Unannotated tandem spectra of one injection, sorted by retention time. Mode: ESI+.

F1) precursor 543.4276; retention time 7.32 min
Intense (over 50%): [122.053; 234.109; 479.323; 511.351; 512.356; 513.363]
Moderate (10 to 50%): [177.068; 184.891; 185.072; 198.101; 217.113; 231.124; 235.109; 275.144; 284.254; 291.126; 312.808; 314.242; 332.259; 385.294; 394.188; 425.690; 438.259; 439.267; 458.949; 463.980; 473.168; 476.249; 480.996; 482.351; 485.029; 498.493; 504.665; 514.357; 520.206; 539.799]

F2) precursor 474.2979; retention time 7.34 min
Intense (over 50%): [438.273]
Moderate (10 to 50%): [439.274; 440.272; 441.262]
Faint (up to 10%): [200.095; 236.024; 239.186; 249.146; 264.894; 270.973; 303.142; 313.234; 318.841; 369.124; 396.257; 399.783; 402.296; 402.365; 403.368; 431.144; 437.093; 438.162; 439.368; 441.766; 442.138; 442.268; 472.268]

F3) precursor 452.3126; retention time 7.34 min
Intense (over 50%): [384.263; 420.244]
Moderate (10 to 50%): [120.102; 348.289; 362.302; 385.265; 386.263; 398.282; 399.294; 400.279; 416.292; 418.287; 421.250; 422.239; 423.248; 434.260; 436.250; 437.257]
Faint (up to 10%): [107.085; 119.079; 123.115; 130.082; 142.077; 160.113; 197.073; 198.073; 236.201; 365.083; 381.312; 385.333; 401.368; 405.801; 434.132; 436.208; 438.253; 447.224]

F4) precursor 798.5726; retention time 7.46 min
Intense (over 50%): [404.219; 796.484]
Moderate (10 to 50%): [129.978; 226.950; 256.972; 262.178; 265.962; 286.090; 304.183; 359.187; 371.166; 372.901; 379.152; 405.235; 417.279; 445.241; 453.331; 464.963; 484.771; 487.364; 520.257; 522.188; 529.150; 590.797; 605.999; 618.372; 626.250; 658.374; 675.379; 695.475; 707.776; 728.418; 742.498; 743.935; 779.345; 795.523]

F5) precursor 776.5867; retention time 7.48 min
Intense (over 50%): [236.202; 237.205; 297.227; 325.209; 438.294]
Moderate (10 to 50%): [144.103; 163.824; 168.137; 182.158; 208.213; 224.130; 226.956; 253.117; 258.077; 263.166; 265.962; 299.185; 315.165; 317.263; 327.215; 353.209; 353.957; 362.927; 376.866; 382.233; 401.250; 410.297; 434.312; 451.825; 480.222; 508.249; 560.864; 618.982; 673.117; 764.859; 772.484]

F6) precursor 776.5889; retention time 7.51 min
Intense (over 50%): [212.127; 236.202; 297.217; 325.208; 438.298; 513.337]
Moderate (10 to 50%): [166.125; 183.150; 184.133; 194.119; 213.133; 225.168; 228.159; 237.202; 253.126; 256.213; 278.169; 286.161; 299.218; 311.231; 319.223; 326.214; 377.276; 395.289; 400.190; 439.301; 514.333; 521.374; 522.374; 548.827; 626.411; 664.455; 712.863; 718.762; 748.524; 749.535]

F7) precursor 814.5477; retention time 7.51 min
Intense (over 50%): [135.002; 148.093; 265.171; 294.935; 331.024; 343.190; 358.916; 390.316; 405.967; 408.847; 420.257; 437.024; 447.903; 454.807; 486.864; 490.264; 503.380; 507.227; 541.930; 620.309; 622.383; 633.253; 634.330; 678.917; 691.360; 701.388; 704.852; 712.449; 721.801; 722.726; 732.927; 742.352; 759.245; 787.802; 807.388; 811.510]

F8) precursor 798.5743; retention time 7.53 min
Intense (over 50%): [404.214]
Moderate (10 to 50%): [304.188; 405.219; 658.377; 674.372; 685.409; 695.473; 696.477; 741.475; 742.479; 796.484]

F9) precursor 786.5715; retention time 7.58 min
Intense (over 50%): [158.965; 306.201; 390.191; 660.350; 683.476]
Moderate (10 to 50%): [90.982; 152.067; 177.130; 201.958; 226.949; 333.176; 335.200; 366.953; 391.206; 392.224; 405.125; 472.243; 490.250; 510.202; 521.151; 523.307; 557.339; 563.236; 580.990; 589.315; 615.397; 644.370; 673.410; 686.403; 710.245; 729.474; 743.409; 750.545; 771.056; 784.158; 784.542]

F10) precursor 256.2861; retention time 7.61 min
Intense (over 50%): [50.925; 130.124; 174.139; 179.101; 189.084; 195.912]
Moderate (10 to 50%): [181.082]

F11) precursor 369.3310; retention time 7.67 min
Intense (over 50%): [126.134; 136.065; 173.132; 184.169; 239.196; 279.108; 280.116; 284.164; 287.094; 301.174; 304.898; 311.030; 313.024; 316.204; 321.135; 324.366; 327.236; 328.166; 350.269; 366.701; 367.226]

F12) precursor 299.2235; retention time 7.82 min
Intense (over 50%): [123.115; 195.180; 200.110; 205.197; 220.224; 231.098; 237.219; 238.222; 251.205; 256.235; 282.978; 297.243; 297.299]
Moderate (10 to 50%): [139.113; 155.102; 157.129; 167.144; 181.061; 185.053; 201.887; 202.909; 239.230; 257.248; 258.280; 265.242; 281.250; 282.138; 282.272; 297.200]

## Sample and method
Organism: Cyanobacteria
Mass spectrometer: maXis
Preparation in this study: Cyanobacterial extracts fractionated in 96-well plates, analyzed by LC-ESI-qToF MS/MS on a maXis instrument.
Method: LC-ESI-qToF MS/MS, maXis
Title: Cyanobacteria
Repository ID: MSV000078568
